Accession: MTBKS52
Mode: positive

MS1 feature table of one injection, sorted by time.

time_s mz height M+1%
954 603.566 2.9e1 -
954 661.654 2.5e1 -
954 626.566 2.2e1 -
954 504.461 1.7e1 -
954 138.980 1.4e1 -
955 526.535 3.9e1 -
955 611.627 2.5e1 -
955 657.612 1.8e1 -
955 228.205 1.2e1 -
955 241.890 1.1e1 -
955 634.630 4.9e1 -
955 581.581 3.9e1 -
955 644.601 3.6e1 -
955 597.620 2.6e1 -
955 715.201 2.2e1 -
955 102.129 1.9e1 -
955 473.369 1.6e1 -
955 559.502 1.4e1 -
956 512.522 3.4e1 -
956 146.983 3.4e1 -
956 145.959 2.7e1 -
956 617.578 2.6e1 -
956 671.631 1.7e1 -
956 650.662 4.1e1 -
956 642.587 3.2e1 -
956 668.618 2.6e1 -
956 401.287 2.2e1 -
956 518.470 2.1e1 -
956 701.687 1.5e1 -
956 685.616 1.4e1 -
956 672.492 1.2e1 -
957 633.615 2.9e1 -
957 589.545 2.8e1 -
957 686.652 2.3e1 -
957 525.525 2.3e1 -
957 694.707 2.3e1 -
957 217.111 1.6e1 -
957 544.481 1.4e1 -
957 633.602 3.7e1 -
957 601.548 3.5e1 -
957 556.578 3.1e1 -
957 627.570 1.8e1 -
957 684.648 1.8e1 -
957 527.526 1.5e1 -
958 670.638 2.7e1 -
958 339.351 2.4e1 -
958 443.330 2.3e1 -
958 112.087 1.5e1 -
958 610.622 5.1e1 -
958 553.552 3.9e1 -
958 551.542 3.4e1 -
958 603.562 3.3e1 -
958 561.508 2.7e1 -
958 637.641 2.5e1 -
958 640.592 2.5e1 -
958 734.760 1.9e1 -
958 663.460 1.7e1 -
959 577.551 3.7e1 -
959 635.637 3.2e1 -
959 651.646 3.2e1 -
959 617.583 3.0e1 -
959 514.541 2.3e1 -
959 577.402 1.7e1 -
959 730.737 1.4e1 -
959 579.570 4.1e1 -
959 614.559 3.6e1 -
959 520.490 3.0e1 -
959 670.620 2.9e1 -
959 145.955 2.0e1 -
959 639.666 1.9e1 -
959 527.425 1.2e1 -
960 602.562 4.6e1 -
960 574.541 3.5e1 -
960 591.571 3.3e1 -
960 676.667 3.1e1 -
960 927.244 1.8e1 -
960 518.460 1.6e1 -
960 636.638 4.9e1 -
960 646.623 4.2e1 -
960 619.598 3.4e1 -
960 494.477 2.0e1 -
961 141.000 3.9e1 -
961 631.602 2.8e1 -
961 641.593 1.9e1 -
961 726.691 1.7e1 -
961 733.701 1.1e1 -
961 587.525 2.6e1 -
961 413.276 2.4e1 -
961 673.623 2.2e1 -
961 555.569 2.0e1 -
961 719.717 1.8e1 -
961 751.525 1.6e1 -
961 105.958 1.3e1 -
962 562.538 4.4e1 -
962 581.588 4.4e1 -
962 565.550 3.7e1 -
962 186.986 3.0e1 -
962 223.993 2.8e1 -
962 656.620 2.7e1 -
962 720.720 2.2e1 -
